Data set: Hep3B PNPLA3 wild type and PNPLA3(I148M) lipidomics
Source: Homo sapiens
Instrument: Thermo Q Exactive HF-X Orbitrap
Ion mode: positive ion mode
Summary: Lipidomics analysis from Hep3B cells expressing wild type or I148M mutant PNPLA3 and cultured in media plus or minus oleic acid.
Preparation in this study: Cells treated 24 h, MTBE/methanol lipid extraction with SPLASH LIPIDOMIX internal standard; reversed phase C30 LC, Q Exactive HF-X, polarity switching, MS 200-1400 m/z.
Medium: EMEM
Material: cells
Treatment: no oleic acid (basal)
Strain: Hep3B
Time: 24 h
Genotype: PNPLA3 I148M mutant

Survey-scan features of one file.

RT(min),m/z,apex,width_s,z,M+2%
21.31,257.2262,2.5e6,4,-,-
21.31,697.5899,2.5e6,4,1,-
21.31,1812.6446,2.3e6,4,1,80
21.31,215.1793,2.1e6,4,-,-
21.31,1216.0957,1.9e6,4,1,-
21.31,313.3211,1.9e6,226,-,-
21.31,259.2418,1.7e6,4,-,-
21.31,287.2729,1.5e6,4,-,-
21.31,229.1948,1.4e6,5,-,-
21.31,391.2836,1.2e6,21,-,-
21.31,247.2417,1.0e6,4,-,-
21.31,747.6621,1.0e6,11,-,-
21.31,1005.8571,9.8e5,7,-,-
21.31,681.4830,9.2e5,6,-,-
21.31,201.1636,9.2e5,4,-,-
21.31,565.5661,8.8e5,27,-,-
21.31,1268.1270,8.5e5,6,1,-
21.31,537.5348,7.3e5,10,-,-
21.31,649.5917,6.7e5,4,-,-
21.31,1295.1433,6.0e5,4,-,-
21.31,541.4504,5.1e5,13,-,-
21.33,745.6557,6.9e6,39,-,-
21.33,723.6011,6.5e6,55,1,14
21.33,383.3669,2.6e6,4,1,-
21.33,1341.2185,2.0e6,5,1,54
21.33,1251.1731,1.9e6,4,1,-
21.33,949.8180,1.4e6,4,1,-
21.33,707.6054,1.3e6,20,-,-
21.33,916.8305,1.0e6,4,-,-
21.33,645.5813,1.0e6,6,-,-
21.33,367.3357,8.6e5,12,-,-
21.34,954.8476,2.1e6,5,1,-
21.34,987.8332,1.0e6,5,-,-
21.36,1032.8946,3.3e6,5,1,-
21.36,890.8171,2.5e6,5,1,-
21.36,383.3305,1.6e6,6,-,-
21.36,1304.2058,7.2e5,9,-,-
21.36,1754.6185,6.7e5,6,-,-
21.36,740.7040,5.6e5,12,-,-
21.36,294.9388,5.2e5,19,-,-
21.37,974.8731,3.2e6,5,1,28
21.37,939.7778,2.4e6,5,1,32
21.37,935.8029,1.8e6,8,1,22
21.37,1367.2341,1.7e6,5,1,53
21.37,961.8181,1.6e6,8,1,25
21.37,658.5093,1.4e6,26,-,-
21.37,850.7846,1.3e6,23,-,-
21.37,1393.2482,1.2e6,4,1,-
21.37,739.5758,7.7e5,7,-,-
21.37,1567.4311,7.6e5,4,1,-
21.37,890.8885,7.0e5,5,-,-
21.37,903.8190,6.1e5,14,-,-
21.37,977.7939,5.1e5,5,-,-
21.37,214.3668,5.0e5,6,-,-
21.39,619.5655,3.4e6,6,1,10
21.39,942.8478,1.9e6,5,1,-
21.39,862.8217,1.5e6,4,1,-
21.39,1793.6463,1.3e6,4,1,69
21.39,717.6128,8.7e5,22,-,-
21.39,997.8976,8.5e5,14,-,-
21.39,617.5502,6.4e5,5,-,-
21.39,1541.4158,5.9e5,4,-,-
21.39,1727.6009,5.0e5,4,-,-
21.40,864.7997,2.3e6,5,1,-
21.42,948.8575,7.1e6,5,1,23
21.42,913.7616,4.3e6,5,1,28
21.42,591.5342,3.2e6,6,1,-
21.42,1767.6322,1.9e6,5,1,82
21.42,935.8837,1.2e6,5,-,-
21.42,1329.2193,6.9e5,7,1,60
21.42,1277.1867,6.3e5,8,-,-
21.42,223.2041,5.9e5,5,-,-
21.42,1060.9259,5.5e5,13,-,-
21.42,885.0802,5.4e5,5,1,-
21.43,1034.9097,3.9e6,12,1,37
21.43,970.8791,3.0e6,14,1,-
21.43,836.8058,2.6e6,5,1,-
21.43,563.5390,1.3e6,5,1,-
21.43,271.1513,1.1e6,19,-,-
21.43,1239.1710,5.4e5,4,-,-
21.45,922.8425,4.5e6,5,1,16
21.45,593.5498,4.3e6,5,1,-
21.45,1741.6125,1.0e6,4,1,-
21.45,381.3512,5.6e5,5,-,-
21.46,565.5184,3.0e6,5,1,-
21.46,1265.1871,2.8e6,5,1,47
21.46,887.7463,2.6e6,5,1,-
21.46,1503.4004,9.6e5,5,1,66
21.46,756.6640,7.8e5,5,-,-
21.46,1279.2009,6.4e5,5,-,-
21.46,874.3261,5.5e5,4,-,-
21.48,654.6180,4.4e6,5,1,10
21.48,980.8637,4.2e6,5,1,-
21.48,1928.7901,1.6e6,4,-,-
21.48,704.6301,1.5e6,229,1,-
21.48,1317.2170,1.2e6,5,1,-
21.48,810.7909,1.1e6,4,-,-
21.48,1296.1564,8.3e5,4,-,-
21.48,1013.8478,7.9e5,8,1,-
21.48,226.9513,5.8e5,15,-,-
